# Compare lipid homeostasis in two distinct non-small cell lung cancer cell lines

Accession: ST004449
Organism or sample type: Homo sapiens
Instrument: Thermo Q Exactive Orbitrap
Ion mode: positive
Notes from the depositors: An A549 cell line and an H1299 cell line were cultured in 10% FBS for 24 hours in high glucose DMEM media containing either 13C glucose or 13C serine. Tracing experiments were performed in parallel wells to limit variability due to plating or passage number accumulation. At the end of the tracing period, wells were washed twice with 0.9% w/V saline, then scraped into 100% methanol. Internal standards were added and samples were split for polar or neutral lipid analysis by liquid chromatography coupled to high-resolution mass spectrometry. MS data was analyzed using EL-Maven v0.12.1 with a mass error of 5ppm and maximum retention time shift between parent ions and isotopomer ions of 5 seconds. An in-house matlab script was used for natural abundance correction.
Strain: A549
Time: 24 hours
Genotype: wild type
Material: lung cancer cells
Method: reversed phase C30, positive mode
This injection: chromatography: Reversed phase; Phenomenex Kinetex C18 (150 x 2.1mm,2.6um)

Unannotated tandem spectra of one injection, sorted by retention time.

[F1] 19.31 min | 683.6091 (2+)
[95.0852, 46], [100.1120, 639], [101.1152, 219], [105.0699, 344], [117.0700, 167], [117.1383, 136], [122.0964, 51], [131.0855, 194], [145.1010, 85], [355.2991, 146], [364.3557, 109], [365.3599, 216], [366.3635, 132], [367.2988, 58], [381.3834, 416], [382.3866, 945], [383.3896, 537], [384.3256, 948], [386.3419, 52], [401.3524, 310], [645.6274, 38], [647.6348, 999]

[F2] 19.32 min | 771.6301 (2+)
[86.0964, 72], [124.9996, 36], [184.0733, 999], [185.0770, 44]

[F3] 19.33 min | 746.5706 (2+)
[57.0701, 85], [67.0543, 45], [69.0699, 45], [71.0855, 61], [81.0698, 84], [83.0856, 58], [95.0854, 102], [97.1010, 62], [105.0698, 160], [109.1011, 63], [111.1168, 45], [117.0697, 112], [121.1010, 46], [131.0855, 115], [145.1015, 63], [184.0731, 128], [355.2990, 113], [367.2995, 63], [384.3255, 999], [401.3523, 519], [605.5498, 402], [665.5988, 169]

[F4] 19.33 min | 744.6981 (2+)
[59.0605, 47], [60.0810, 180], [86.0963, 58], [105.0699, 619], [117.0698, 138], [122.0964, 115], [125.0000, 41], [131.0853, 134], [145.1008, 53], [184.0733, 666], [355.3003, 155], [382.3109, 93], [384.3256, 931], [386.3414, 999], [399.3379, 53], [400.3567, 99], [401.3521, 466], [403.3659, 221], [414.3716, 66], [417.3418, 41], [564.5744, 38], [667.6075, 108]

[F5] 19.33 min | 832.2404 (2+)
[73.0469, 245], [86.0965, 86], [89.0363, 64], [91.0574, 627], [149.0445, 129], [167.0553, 585], [184.0735, 999], [190.4655, 68], [221.0838, 173], [225.0434, 315], [239.0950, 543], [262.3816, 62], [281.0513, 105], [285.0084, 431], [299.0615, 942], [344.9760, 218], [347.1944, 66], [355.0696, 812], [359.0276, 350], [415.0385, 70], [418.9934, 88], [611.2789, 70]

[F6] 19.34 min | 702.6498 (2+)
[105.0698, 416], [106.0731, 56], [117.0698, 205], [122.0963, 51], [131.0855, 257], [132.0884, 62], [143.0854, 36], [145.1012, 94], [159.1164, 31], [173.1322, 32], [187.1481, 33], [355.2975, 125], [356.3025, 145], [358.3103, 258], [367.2992, 60], [368.3028, 55], [375.3369, 55], [384.3257, 859], [385.3290, 999], [401.3524, 398], [402.3555, 475], [666.6012, 157]

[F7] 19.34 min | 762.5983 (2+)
[86.0963, 55], [105.0698, 56], [184.0733, 999], [384.3261, 80], [385.3291, 31], [401.3533, 32], [621.6033, 54]

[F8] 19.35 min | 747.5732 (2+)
[57.0700, 73], [69.0700, 72], [71.0855, 58], [81.0697, 72], [83.0854, 70], [95.0855, 97], [97.1012, 62], [105.0698, 272], [109.1012, 63], [117.0697, 143], [131.0855, 175], [132.0890, 49], [145.1011, 66], [184.0730, 189], [355.2987, 121], [356.3023, 137], [384.3256, 757], [385.3293, 999], [401.3521, 440], [402.3558, 586], [606.5533, 330], [666.6015, 256]

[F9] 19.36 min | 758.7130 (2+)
[67.0543, 74], [69.0699, 56], [74.0964, 598], [81.0699, 90], [83.0854, 64], [86.0964, 68], [95.0854, 101], [97.1011, 50], [105.0700, 435], [121.1012, 64], [131.0855, 136], [184.0733, 743], [355.2988, 131], [367.3042, 71], [384.3254, 700], [386.3406, 131], [401.3524, 360], [412.3546, 72], [414.3721, 999], [431.3996, 219], [617.5876, 304], [695.6462, 69]

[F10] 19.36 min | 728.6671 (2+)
[56.3077, 31], [81.0696, 41], [83.0855, 32], [95.0853, 68], [105.0698, 320], [117.0693, 144], [122.0963, 38], [131.0853, 197], [145.1010, 45], [184.0731, 89], [186.6757, 35], [215.2116, 35], [352.0865, 32], [355.2990, 113], [367.2980, 71], [384.3256, 999], [386.3406, 242], [401.3522, 362], [403.3734, 39], [424.2246, 35], [468.7643, 41], [647.6348, 42]

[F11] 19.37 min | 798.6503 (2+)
[86.0964, 80], [184.0733, 999], [185.0768, 48]

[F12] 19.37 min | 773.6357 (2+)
[86.0963, 79], [124.9998, 39], [184.0733, 999], [185.0766, 60], [632.5654, 71]

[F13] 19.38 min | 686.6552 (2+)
[105.0698, 966], [106.0730, 162], [117.0696, 107], [122.0963, 106], [131.0853, 141], [132.0885, 41], [145.1009, 63], [146.1045, 34], [355.2993, 57], [356.3045, 72], [358.3100, 276], [375.3365, 57], [384.3245, 298], [385.3288, 455], [386.3410, 999], [387.3442, 879], [401.3519, 90], [402.3552, 149], [403.3674, 113], [404.3702, 121], [668.6129, 39]

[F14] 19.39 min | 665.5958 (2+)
[83.0854, 57], [100.1120, 999], [117.1385, 205], [364.3568, 224], [366.3723, 216], [381.3833, 932], [383.3990, 957], [647.6439, 604]

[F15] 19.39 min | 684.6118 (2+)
[100.1120, 196], [101.1153, 79], [105.0698, 891], [109.1011, 54], [117.0698, 201], [122.0963, 94], [131.0853, 260], [145.1010, 105], [355.2996, 126], [356.3022, 60], [358.3095, 90], [381.3824, 60], [382.3853, 273], [383.3901, 338], [384.3250, 858], [384.3941, 136], [385.3300, 606], [386.3411, 999], [401.3520, 309], [402.3549, 161], [403.3660, 111], [648.6387, 252]

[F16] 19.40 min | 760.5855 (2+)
[59.0605, 40], [60.0808, 78], [74.0962, 47], [86.0961, 88], [91.9916, 34], [105.0697, 151], [117.0700, 89], [122.0965, 42], [131.0853, 120], [145.1008, 48], [184.0732, 999], [187.1477, 35], [355.2996, 97], [367.2987, 46], [384.3255, 822], [401.3519, 442], [415.3739, 52], [619.5886, 49], [665.5956, 131]

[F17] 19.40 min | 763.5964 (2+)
[86.0964, 78], [91.9914, 45], [105.0698, 57], [124.9997, 31], [184.0732, 999], [185.0769, 68], [384.3245, 44], [385.3327, 43], [622.6133, 36]

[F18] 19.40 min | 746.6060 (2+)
[95.0853, 34], [105.0698, 171], [109.1010, 32], [117.0699, 119], [122.0964, 34], [131.0854, 153], [145.1008, 54], [184.0734, 68], [355.2983, 150], [367.2991, 59], [384.3256, 999], [401.3522, 537], [605.5502, 46], [665.5972, 157]

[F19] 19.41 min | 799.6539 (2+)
[86.0963, 71], [184.0732, 999], [185.0773, 41]

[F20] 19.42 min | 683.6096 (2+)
[83.0855, 50], [100.1119, 727], [101.1153, 193], [105.0697, 311], [117.0697, 148], [117.1386, 105], [118.1420, 40], [122.0962, 43], [131.0853, 202], [145.1011, 72], [355.2982, 133], [364.3590, 82], [365.3602, 258], [366.3637, 142], [367.2982, 48], [381.3834, 440], [382.3864, 949], [383.3899, 693], [384.3253, 940], [386.3414, 45], [401.3521, 297], [647.6352, 999]

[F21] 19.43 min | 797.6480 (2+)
[86.0964, 49], [184.0733, 999], [185.0773, 44]

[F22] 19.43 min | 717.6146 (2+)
[105.0698, 999], [106.0731, 100], [117.0699, 213], [122.0968, 194], [131.0856, 263], [145.1010, 75], [355.2982, 103], [372.3264, 210], [382.3091, 148], [384.3249, 808], [385.3300, 267], [386.3405, 326], [387.3450, 455], [399.3380, 153], [400.3210, 103], [401.3524, 338], [402.3564, 122], [403.3683, 73], [417.3446, 178], [663.5827, 105], [668.6058, 74], [681.5919, 71]

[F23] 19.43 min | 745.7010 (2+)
[60.0809, 173], [105.0698, 768], [106.0731, 140], [117.0696, 172], [122.0961, 184], [131.0851, 263], [173.1328, 68], [184.0734, 796], [185.0766, 72], [355.2983, 205], [383.3100, 77], [384.3248, 999], [385.3293, 574], [386.3407, 609], [387.3456, 687], [401.3531, 654], [402.3552, 322], [403.3665, 153], [404.3699, 266], [604.5340, 93], [665.5941, 156], [668.6067, 118]

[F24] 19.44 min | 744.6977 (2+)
[59.0604, 38], [60.0557, 42], [60.0809, 178], [105.0698, 513], [117.0696, 75], [122.0962, 106], [131.0854, 147], [145.1011, 44], [184.0734, 324], [355.3003, 116], [367.2992, 38], [382.3093, 77], [384.3253, 862], [386.2909, 51], [386.3408, 999], [399.3355, 68], [400.3564, 110], [401.3521, 426], [403.3665, 210], [414.3736, 47], [663.5774, 43], [667.6109, 116]

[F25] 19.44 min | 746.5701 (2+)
[105.0698, 161], [117.0697, 88], [131.0854, 153], [145.1010, 53], [184.0736, 69], [355.2993, 138], [367.2988, 60], [384.3256, 999], [401.3521, 565], [665.5982, 184]

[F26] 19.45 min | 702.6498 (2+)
[95.0855, 52], [105.0698, 478], [106.0731, 69], [117.0698, 205], [122.0963, 72], [131.0854, 275], [132.0889, 47], [145.1010, 107], [173.1328, 50], [187.1481, 49], [201.1635, 44], [355.2994, 115], [356.3023, 141], [358.3102, 307], [367.3004, 72], [368.3030, 62], [375.3363, 70], [384.3255, 933], [385.3288, 999], [401.3522, 439], [402.3554, 508], [666.6002, 141]

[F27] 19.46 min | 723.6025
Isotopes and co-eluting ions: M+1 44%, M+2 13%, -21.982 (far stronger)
[62.0909, 31], [68.0643, 33], [82.9935, 37], [96.0204, 37], [105.9185, 36], [162.1713, 35], [184.0734, 125], [238.8393, 41], [723.5994, 999]

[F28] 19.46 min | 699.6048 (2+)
[88.6980, 76], [105.0697, 775], [117.0695, 171], [122.0963, 178], [131.0854, 266], [143.0857, 127], [145.1005, 134], [256.8836, 83], [314.5189, 88], [355.2997, 162], [382.3100, 311], [384.3252, 999], [386.3427, 104], [399.3355, 255], [400.3121, 110], [400.3578, 256], [401.3526, 409], [417.3457, 108], [438.0353, 78], [530.9227, 84], [569.7922, 96], [663.5875, 128]

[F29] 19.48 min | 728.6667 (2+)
[68.0721, 31], [100.1113, 38], [105.0698, 302], [117.0698, 128], [122.0952, 34], [131.0857, 136], [143.0850, 34], [145.1016, 35], [184.0734, 80], [355.2987, 97], [367.2988, 47], [381.3802, 36], [384.3254, 999], [386.3409, 252], [401.3519, 409], [403.3677, 48], [419.8027, 35], [647.6327, 57], [665.5896, 66]

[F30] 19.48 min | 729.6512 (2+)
[95.0855, 75], [105.0698, 505], [117.0695, 256], [122.0963, 88], [131.0853, 353], [145.1007, 121], [184.0737, 94], [187.1482, 64], [201.1625, 83], [355.2987, 117], [383.3300, 126], [384.3258, 999], [385.3292, 422], [386.3406, 359], [387.3450, 118], [401.3518, 426], [402.3559, 135], [403.3693, 69], [412.3573, 543], [429.3838, 272], [693.6289, 72], [695.4443, 58]

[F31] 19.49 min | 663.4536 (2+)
[57.0700, 63], [83.0854, 42], [100.1119, 362], [117.1385, 95], [203.5840, 33], [327.0776, 43], [364.3580, 208], [381.3830, 591], [383.1398, 212], [383.3966, 50], [439.2030, 594], [495.2651, 999], [551.3292, 399], [607.3901, 89], [645.6326, 178]

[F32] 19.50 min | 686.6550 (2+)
[95.0853, 42], [105.0697, 981], [106.0732, 149], [117.0695, 111], [122.0962, 120], [131.0853, 168], [132.0886, 63], [145.1011, 63], [201.1636, 32], [355.2983, 54], [356.3024, 62], [358.3088, 252], [375.3371, 40], [384.3255, 333], [385.3287, 557], [386.3410, 999], [387.3444, 957], [401.3527, 96], [402.3553, 158], [403.3678, 148], [404.3711, 138], [668.6122, 37]

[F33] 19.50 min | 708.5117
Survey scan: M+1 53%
[91.9919, 81], [109.9273, 31], [181.1891, 35], [256.9100, 36], [272.8584, 36], [279.9197, 42], [383.1387, 65], [439.2043, 302], [495.2662, 999], [551.3278, 541], [607.3893, 365], [663.4528, 114], [697.4821, 46], [697.5917, 43]

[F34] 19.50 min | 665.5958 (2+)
[83.0854, 47], [100.1119, 970], [117.1384, 213], [364.3563, 238], [366.3720, 245], [381.3831, 989], [383.3988, 999], [384.3264, 35], [647.6439, 724]

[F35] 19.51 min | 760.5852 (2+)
[59.0606, 70], [60.0558, 66], [60.0808, 88], [83.0856, 45], [86.0963, 48], [103.0819, 37], [105.0696, 212], [117.0698, 127], [120.1135, 33], [131.0855, 162], [145.1010, 46], [184.0731, 999], [187.1499, 33], [254.0865, 34], [355.2988, 161], [367.2982, 38], [384.3255, 968], [401.3514, 556], [401.3993, 61], [415.3784, 56], [665.5964, 168], [695.3571, 41]

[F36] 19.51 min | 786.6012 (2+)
[86.0964, 67], [121.0726, 33], [124.9993, 33], [127.7031, 33], [131.0853, 34], [174.4342, 36], [184.0733, 999], [185.0769, 63], [218.8870, 31], [394.3234, 36], [395.3210, 31]

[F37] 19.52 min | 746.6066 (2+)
[105.0698, 169], [117.0698, 99], [131.0854, 120], [145.1011, 47], [355.2986, 129], [367.2982, 61], [384.3255, 999], [401.3520, 626], [665.5966, 170]

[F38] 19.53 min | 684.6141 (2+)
[97.1015, 82], [100.1122, 308], [101.1154, 121], [105.0699, 776], [117.0699, 228], [122.0962, 97], [131.0854, 272], [145.1012, 137], [355.2964, 109], [356.2990, 132], [358.3087, 166], [381.3832, 95], [382.3877, 397], [383.3907, 443], [384.3250, 817], [384.3932, 169], [385.2835, 112], [385.3286, 999], [386.3426, 564], [401.3509, 261], [402.3576, 267], [648.6380, 572]

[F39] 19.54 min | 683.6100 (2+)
[83.0853, 43], [100.1119, 558], [101.1151, 175], [105.0697, 236], [117.0697, 135], [117.1385, 104], [122.0961, 38], [131.0853, 117], [145.1011, 74], [201.1632, 40], [355.2982, 124], [364.3562, 77], [365.3596, 183], [366.3625, 150], [367.2989, 43], [381.3835, 384], [382.3864, 736], [383.3896, 592], [384.3255, 883], [386.3403, 37], [401.3529, 256], [647.6351, 999]

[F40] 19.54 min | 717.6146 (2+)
[105.0698, 999], [106.0733, 83], [117.0698, 159], [122.0962, 207], [131.0855, 225], [145.1013, 89], [184.0733, 67], [355.2994, 94], [372.3238, 183], [382.3099, 184], [384.3252, 800], [385.3287, 363], [386.3412, 387], [387.3446, 489], [399.3365, 149], [400.3204, 113], [401.3518, 320], [402.3554, 128], [403.3683, 95], [404.3690, 99], [417.3465, 206], [668.6151, 73]

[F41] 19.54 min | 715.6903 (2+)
[62.8606, 31], [83.0855, 39], [105.0698, 663], [106.0731, 141], [107.0769, 37], [122.0964, 68], [131.0856, 37], [138.6791, 35], [139.2385, 34], [184.0735, 37], [195.8347, 38], [384.3234, 90], [385.3282, 58], [386.3415, 750], [387.3450, 999], [398.3415, 56], [403.3669, 114], [404.3716, 164], [415.3740, 134], [416.3787, 46], [465.1317, 35], [680.8369, 42]

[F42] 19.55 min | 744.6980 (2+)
[59.0606, 44], [60.0558, 43], [60.0810, 142], [91.9978, 46], [105.0698, 547], [117.0697, 86], [122.0962, 97], [131.0852, 125], [145.1010, 48], [184.0736, 173], [355.2999, 115], [382.3086, 72], [384.3256, 793], [386.3414, 999], [399.3348, 58], [400.3569, 80], [401.3521, 424], [403.3686, 246], [414.3740, 42], [417.3452, 41], [663.5766, 52], [667.6082, 68]

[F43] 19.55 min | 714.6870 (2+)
[105.0698, 488], [122.0963, 63], [384.3249, 64], [385.3286, 70], [386.3412, 999], [403.3678, 154], [414.3732, 73], [415.3757, 99]

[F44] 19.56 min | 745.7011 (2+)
[60.0809, 188], [77.4519, 59], [105.0699, 609], [106.0732, 109], [117.0697, 185], [122.0965, 154], [131.0856, 214], [145.1013, 65], [184.0733, 334], [214.5655, 79], [349.1416, 60], [355.3022, 124], [384.3259, 999], [385.3282, 599], [386.3408, 561], [387.3442, 722], [401.3529, 473], [402.3554, 245], [403.3676, 162], [404.3695, 153], [415.3912, 57], [668.6192, 91]

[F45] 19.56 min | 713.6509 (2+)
[95.0855, 45], [105.0698, 838], [106.0734, 44], [117.0697, 170], [122.0963, 135], [129.0312, 38], [131.0854, 210], [145.1005, 48], [179.8800, 40], [260.8982, 44], [265.8698, 37], [355.2961, 71], [384.3254, 702], [385.3283, 121], [386.3406, 365], [387.3451, 317], [401.3511, 215], [412.3560, 64], [414.3248, 43], [414.3721, 999], [431.4012, 128], [697.3419, 50]

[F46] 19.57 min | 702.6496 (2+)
[105.0697, 435], [106.0730, 81], [117.0698, 208], [118.0731, 45], [122.0963, 82], [131.0854, 254], [132.0889, 55], [143.0855, 47], [145.1009, 96], [173.1325, 43], [187.1479, 46], [201.1629, 41], [355.2993, 141], [356.3027, 144], [358.3095, 279], [368.3034, 50], [375.3366, 71], [384.3254, 890], [385.3288, 999], [401.3523, 402], [402.3554, 456], [666.5980, 131]

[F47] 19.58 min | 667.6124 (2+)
[83.0855, 59], [100.1120, 593], [101.1153, 252], [105.0698, 893], [117.0697, 165], [117.1386, 105], [122.0963, 88], [131.0851, 178], [145.1016, 75], [355.2988, 71], [365.3601, 66], [367.3742, 109], [381.3836, 180], [382.3868, 333], [383.3932, 375], [384.3255, 514], [384.4015, 380], [385.4055, 213], [386.3413, 999], [401.3505, 92], [403.3666, 60], [649.6509, 463]

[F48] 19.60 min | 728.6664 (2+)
[91.9915, 72], [105.0698, 390], [106.9631, 38], [117.0697, 124], [122.0965, 72], [131.0853, 197], [144.0674, 35], [145.1009, 77], [159.1163, 39], [184.0739, 41], [272.6166, 40], [314.7910, 37], [355.2985, 171], [367.3030, 38], [383.3890, 36], [384.3253, 999], [386.3420, 320], [401.3521, 548], [420.8999, 44], [501.7769, 38], [647.6343, 51], [665.5955, 116]

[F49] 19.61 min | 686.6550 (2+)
[81.0696, 30], [105.0698, 899], [106.0732, 146], [117.0699, 104], [122.0963, 116], [131.0855, 132], [132.0889, 52], [145.1011, 73], [355.2988, 52], [356.3015, 69], [358.3103, 172], [384.3250, 334], [385.3289, 511], [386.3411, 999], [387.3443, 953], [401.3522, 81], [402.3565, 132], [403.3680, 139], [404.3696, 132], [668.6097, 38]

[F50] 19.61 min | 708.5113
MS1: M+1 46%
[91.9912, 70], [94.9120, 33], [118.9094, 37], [383.1382, 45], [439.2026, 354], [487.2161, 46], [487.2794, 46], [495.2655, 999], [551.3276, 503], [595.5972, 47], [607.3891, 369], [663.4500, 58]

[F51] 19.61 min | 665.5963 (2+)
[83.0855, 47], [100.1120, 999], [117.1384, 212], [364.3568, 230], [366.3721, 236], [381.3832, 959], [383.3989, 943], [647.6435, 626]

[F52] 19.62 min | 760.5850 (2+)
[59.0605, 67], [60.0557, 69], [60.0808, 106], [74.0963, 60], [86.0964, 42], [105.0699, 191], [109.1009, 39], [117.0694, 74], [122.0961, 51], [131.0855, 156], [145.1014, 54], [184.0732, 706], [355.2996, 158], [367.2970, 59], [384.3251, 999], [385.3300, 37], [401.3520, 488], [414.3746, 33], [416.3804, 30], [619.5643, 50], [665.5997, 171]

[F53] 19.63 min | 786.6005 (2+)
[56.1410, 32], [74.7816, 33], [81.1282, 35], [86.0965, 44], [91.9971, 86], [105.0697, 57], [120.4846, 39], [124.9995, 40], [184.0732, 999], [216.2953, 39], [217.9741, 44], [234.8031, 45], [245.4071, 42], [289.1406, 40], [295.3973, 49], [768.7098, 61]

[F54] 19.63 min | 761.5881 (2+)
[60.0809, 56], [86.0963, 102], [105.0698, 49], [117.0698, 31], [124.9997, 42], [131.0856, 40], [184.0733, 999], [185.0767, 81], [356.3020, 31], [384.3260, 167], [385.3288, 165], [401.3524, 90], [402.3554, 115], [666.6008, 58]

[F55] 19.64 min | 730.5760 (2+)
[105.0698, 383], [117.0696, 56], [122.0961, 59], [131.0853, 95], [355.2979, 91], [384.3255, 560], [386.3412, 999], [401.3517, 290], [403.3674, 235], [667.6120, 92]

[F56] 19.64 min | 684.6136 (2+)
[83.0857, 114], [100.1117, 447], [101.1154, 166], [105.0699, 621], [106.0733, 127], [117.0700, 341], [131.0855, 219], [355.2992, 138], [356.3027, 112], [365.3607, 112], [366.3622, 130], [381.3844, 108], [382.3867, 456], [383.3894, 536], [384.3264, 905], [384.3924, 308], [385.3294, 999], [386.3403, 467], [401.3510, 295], [402.3570, 386], [403.3672, 112], [648.6351, 610]

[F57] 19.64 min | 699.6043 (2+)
[77.4053, 76], [81.0696, 82], [82.6758, 92], [105.0698, 792], [117.0699, 219], [122.0963, 206], [131.0856, 322], [143.0851, 84], [145.1011, 154], [176.9263, 80], [317.0551, 77], [355.2978, 122], [380.3694, 90], [382.3095, 360], [384.3253, 999], [399.3358, 365], [400.3146, 157], [400.3585, 225], [401.3506, 378], [417.3433, 163], [505.1635, 89], [663.5802, 115]

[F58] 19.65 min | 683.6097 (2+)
[83.0855, 42], [100.1119, 603], [101.1153, 213], [105.0698, 283], [117.0698, 145], [117.1385, 111], [122.0956, 41], [131.0856, 184], [145.1010, 71], [187.1482, 39], [355.2970, 119], [364.3584, 123], [365.3598, 215], [366.3637, 160], [367.3008, 61], [381.3834, 407], [382.3865, 925], [383.3899, 652], [384.3255, 827], [386.3403, 42], [401.3517, 295], [647.6351, 999]

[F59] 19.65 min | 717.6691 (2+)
[105.0697, 999], [117.0695, 186], [122.0962, 201], [131.0856, 335], [145.1011, 98], [157.1005, 102], [355.2990, 114], [372.3253, 254], [382.3087, 188], [384.3256, 893], [385.3283, 342], [386.3419, 397], [387.3447, 751], [399.3367, 173], [400.3173, 110], [401.3530, 413], [402.3549, 199], [403.3683, 88], [404.3724, 147], [417.3466, 312], [663.5793, 98], [668.6138, 84]

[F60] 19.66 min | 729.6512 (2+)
[91.9984, 82], [105.0698, 619], [117.0696, 314], [122.0970, 85], [131.0858, 334], [143.0853, 94], [145.1012, 170], [159.1164, 55], [173.1320, 89], [355.2969, 175], [356.3038, 54], [383.3280, 81], [384.3260, 999], [385.3293, 351], [386.3404, 366], [387.3449, 105], [401.3531, 531], [402.3552, 224], [403.3672, 101], [412.3568, 616], [429.3849, 305], [693.6287, 96]

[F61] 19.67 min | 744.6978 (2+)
[59.0605, 63], [60.0810, 175], [105.0699, 515], [117.0697, 109], [122.0962, 90], [131.0853, 123], [184.0732, 180], [355.2988, 102], [367.2974, 47], [382.3098, 90], [384.3257, 758], [386.3412, 999], [399.3372, 89], [400.3141, 44], [400.3598, 45], [401.3531, 327], [403.3676, 236], [414.3742, 48], [417.3465, 70], [663.5771, 68], [667.6104, 72], [681.5876, 44]

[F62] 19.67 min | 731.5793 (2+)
[69.0698, 33], [81.0697, 37], [105.0698, 550], [106.0730, 128], [117.0699, 97], [122.0963, 66], [131.0854, 150], [132.0885, 38], [145.1012, 48], [339.2897, 54], [340.2916, 58], [355.2982, 48], [356.3015, 61], [384.3256, 433], [385.3288, 559], [386.3413, 744], [387.3444, 999], [401.3525, 219], [402.3561, 224], [403.3669, 204], [404.3710, 256], [668.6166, 139]

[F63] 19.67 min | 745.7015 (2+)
[60.0809, 150], [105.0700, 688], [106.0733, 126], [117.0695, 116], [122.0961, 125], [131.0855, 225], [145.1012, 151], [180.0653, 87], [184.0734, 230], [355.2986, 209], [384.3264, 999], [385.3287, 583], [386.3424, 586], [387.3445, 680], [401.3536, 768], [402.3562, 189], [403.3655, 205], [404.3711, 136], [664.5798, 87], [665.5939, 186], [748.8785, 84], [779.5449, 73]
